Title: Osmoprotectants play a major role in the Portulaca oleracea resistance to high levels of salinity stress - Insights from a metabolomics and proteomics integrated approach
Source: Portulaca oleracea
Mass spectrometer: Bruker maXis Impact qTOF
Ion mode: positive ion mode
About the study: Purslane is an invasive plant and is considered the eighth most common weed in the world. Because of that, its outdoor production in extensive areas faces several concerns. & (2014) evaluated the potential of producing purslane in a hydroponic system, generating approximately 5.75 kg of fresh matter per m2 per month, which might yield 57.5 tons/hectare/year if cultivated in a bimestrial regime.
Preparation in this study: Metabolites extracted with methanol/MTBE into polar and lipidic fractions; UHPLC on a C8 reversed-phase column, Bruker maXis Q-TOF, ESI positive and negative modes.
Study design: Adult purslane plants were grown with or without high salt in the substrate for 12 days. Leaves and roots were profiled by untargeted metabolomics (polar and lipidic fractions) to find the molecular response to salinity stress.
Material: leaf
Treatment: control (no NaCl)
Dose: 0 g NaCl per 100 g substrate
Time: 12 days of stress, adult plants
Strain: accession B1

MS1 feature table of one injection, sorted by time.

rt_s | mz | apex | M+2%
788 | 681.166 | 8.3e2 | -
789 | 458.266 | 7.8e2 | -
789 | 344.231 | 1.0e3 | -
789 | 369.354 | 8.3e2 | -
790 | 489.810 | 1.2e3 | -
790 | 836.279 | 1.1e3 | -
791 | 700.850 | 9.0e2 | -
791 | 533.534 | 8.2e2 | -
792 | 751.543 | 9.4e2 | -
792 | 855.962 | 8.8e2 | -
792 | 955.192 | 9.5e2 | -
792 | 758.227 | 8.8e2 | -
792 | 1001.745 | 8.6e2 | -
792 | 315.159 | 8.2e2 | -
793 | 887.658 | 1.1e3 | -
793 | 1012.735 | 9.8e2 | -
793 | 359.318 | 9.0e2 | -
793 | 661.820 | 8.8e2 | -
793 | 310.205 | 8.6e2 | -
793 | 1059.820 | 7.9e2 | -
793 | 473.832 | 7.8e2 | -
794 | 985.770 | 1.4e3 | -
794 | 982.821 | 8.4e2 | -
794 | 926.173 | 8.4e2 | -
794 | 694.003 | 8.2e2 | -
794 | 685.596 | 1.3e3 | -
794 | 300.898 | 1.1e3 | -
794 | 371.104 | 8.7e2 | -
794 | 933.353 | 8.1e2 | -
794 | 571.393 | 7.9e2 | -
795 | 797.920 | 9.8e2 | -
795 | 1013.741 | 8.7e2 | -
795 | 1014.785 | 8.0e2 | -
795 | 816.599 | 7.9e2 | -
795 | 662.154 | 7.8e2 | -
795 | 1060.826 | 7.8e2 | -
795 | 680.640 | 1.4e3 | -
795 | 642.471 | 8.8e2 | -
795 | 526.435 | 8.6e2 | -
795 | 694.654 | 7.9e2 | -
796 | 867.628 | 1.1e3 | -
796 | 471.799 | 1.3e3 | -
797 | 866.731 | 1.1e3 | -
797 | 482.408 | 1.1e3 | -
797 | 509.853 | 1.0e3 | -
797 | 839.108 | 1.0e3 | -
797 | 875.311 | 9.6e2 | -
797 | 951.786 | 8.8e2 | -
797 | 777.902 | 8.8e2 | -
797 | 550.632 | 8.0e2 | -
797 | 894.323 | 7.9e2 | -
797 | 324.155 | 1.2e3 | -
797 | 778.574 | 9.8e2 | -
797 | 369.354 | 8.1e2 | -
799 | 1013.783 | 9.3e2 | -
799 | 700.847 | 9.3e2 | -
799 | 438.383 | 9.3e2 | -
799 | 787.587 | 7.9e2 | -
800 | 702.573 | 1.2e3 | -
800 | 368.428 | 1.1e3 | -
800 | 623.038 | 9.4e2 | -
800 | 930.857 | 9.3e2 | -
800 | 1038.894 | 1.4e3 | -
801 | 461.367 | 1.1e3 | -
801 | 1013.773 | 8.4e2 | -
801 | 406.333 | 9.5e2 | -
802 | 433.335 | 8.4e2 | -
802 | 720.196 | 1.0e3 | -
803 | 835.947 | 8.8e2 | -
803 | 341.309 | 8.5e2 | -
804 | 700.514 | 1.3e3 | -
804 | 1039.898 | 1.0e3 | -
804 | 324.157 | 9.3e2 | -
804 | 1042.256 | 8.3e2 | -
804 | 778.239 | 1.0e3 | -
804 | 681.643 | 9.0e2 | -
805 | 424.900 | 1.1e3 | -
805 | 468.392 | 9.2e2 | -
805 | 470.336 | 1.2e3 | -
805 | 664.470 | 1.2e3 | -
806 | 716.589 | 1.1e3 | -
806 | 662.154 | 9.4e2 | -
806 | 836.280 | 9.4e2 | -
806 | 723.022 | 9.0e2 | -
806 | 1012.734 | 8.1e2 | -
807 | 441.301 | 1.7e3 | -
807 | 324.154 | 1.3e3 | -
807 | 797.586 | 1.1e3 | -
807 | 360.327 | 8.6e2 | -
807 | 361.030 | 8.2e2 | -
808 | 816.934 | 1.0e3 | -
808 | 693.500 | 8.3e2 | -
809 | 954.693 | 9.6e2 | -
809 | 998.812 | 9.1e2 | -
809 | 797.922 | 9.2e2 | -
809 | 868.129 | 9.2e2 | -
809 | 719.861 | 8.4e2 | -
810 | 739.876 | 8.4e2 | -
811 | 700.849 | 1.2e3 | -
811 | 430.917 | 8.2e2 | -
811 | 780.563 | 1.2e3 | -
811 | 926.171 | 8.9e2 | -
812 | 694.655 | 1.1e3 | -
812 | 473.832 | 8.4e2 | -
812 | 874.975 | 8.3e2 | -
812 | 838.606 | 8.4e2 | -
812 | 983.711 | 8.4e2 | -
813 | 994.859 | 1.2e3 | -
813 | 353.270 | 9.6e2 | -
813 | 378.903 | 7.9e2 | -
814 | 777.695 | 1.2e3 | -
814 | 397.275 | 1.0e3 | -
814 | 1013.779 | 1.0e3 | -
814 | 956.872 | 1.2e3 | -
814 | 438.382 | 9.3e2 | -
814 | 409.385 | 8.7e2 | -
815 | 575.509 | 1.2e3 | -
815 | 809.585 | 9.4e2 | -
815 | 778.574 | 8.4e2 | -
815 | 954.691 | 8.2e2 | -
815 | 758.891 | 1.0e3 | -
815 | 751.541 | 9.7e2 | -
815 | 925.670 | 9.5e2 | -
815 | 1012.733 | 7.8e2 | -
816 | 489.810 | 1.1e3 | -
816 | 359.318 | 9.7e2 | -
816 | 424.369 | 8.8e2 | -
816 | 471.799 | 1.4e3 | -
816 | 722.522 | 9.7e2 | -
817 | 836.281 | 1.1e3 | -
817 | 526.435 | 7.9e2 | -
817 | 538.449 | 9.2e2 | -
818 | 894.323 | 9.6e2 | -
818 | 533.533 | 8.5e2 | -
818 | 623.036 | 8.0e2 | -
818 | 1042.255 | 8.9e2 | -
818 | 325.204 | 8.2e2 | -
819 | 345.136 | 1.5e3 | -
819 | 304.899 | 1.3e3 | -
819 | 797.921 | 9.2e2 | -
819 | 369.354 | 9.0e2 | -
820 | 895.756 | 1.5e3 | -
820 | 703.550 | 1.5e3 | -
821 | 868.128 | 1.0e3 | -
821 | 523.869 | 8.6e2 | -
821 | 721.528 | 7.9e2 | -
822 | 306.897 | 1.3e3 | -
822 | 1012.733 | 9.6e2 | -
822 | 360.327 | 9.0e2 | -
822 | 290.186 | 9.0e2 | -
822 | 522.602 | 8.8e2 | -
822 | 704.553 | 8.7e2 | -
822 | 778.238 | 8.7e2 | -
822 | 810.086 | 8.4e2 | -
823 | 896.648 | 9.5e2 | -
823 | 327.080 | 9.2e2 | -
823 | 781.065 | 8.8e2 | -
824 | 739.878 | 9.2e2 | -
824 | 854.732 | 9.1e2 | -
824 | 550.633 | 8.6e2 | -
824 | 874.976 | 8.8e2 | -
825 | 509.853 | 9.6e2 | -
825 | 662.155 | 8.6e2 | -
825 | 957.875 | 8.4e2 | -
826 | 361.030 | 1.0e3 | -
826 | 797.924 | 8.3e2 | -
827 | 482.409 | 1.3e3 | -
827 | 507.518 | 9.2e2 | -
827 | 664.468 | 8.2e2 | -
827 | 654.337 | 8.2e2 | -
827 | 875.659 | 1.0e3 | -
827 | 367.117 | 9.0e2 | -
827 | 809.584 | 9.0e2 | -
827 | 1129.319 | 7.8e2 | -
828 | 855.730 | 1.0e3 | -
828 | 684.208 | 9.2e2 | -
828 | 623.458 | 8.9e2 | -
828 | 718.781 | 7.8e2 | -
828 | 583.547 | 1.2e3 | -
829 | 599.521 | 1.3e3 | -
829 | 780.564 | 1.2e3 | -
829 | 839.106 | 9.5e2 | -
829 | 925.668 | 1.0e3 | -
829 | 600.524 | 1.0e3 | -
829 | 778.239 | 9.9e2 | -
829 | 757.770 | 8.0e2 | -
830 | 316.871 | 8.4e2 | -
830 | 468.393 | 9.4e2 | -
830 | 810.086 | 8.2e2 | -
831 | 756.765 | 1.4e3 | -
831 | 505.858 | 1.2e3 | -
831 | 894.323 | 7.8e2 | -
831 | 315.159 | 8.5e2 | -
832 | 308.196 | 1.1e3 | -
832 | 778.699 | 9.6e2 | -
832 | 300.293 | 1.6e3 | -
832 | 955.194 | 8.3e2 | -
833 | 777.904 | 1.1e3 | -
833 | 872.583 | 9.8e2 | -
833 | 550.633 | 9.2e2 | -
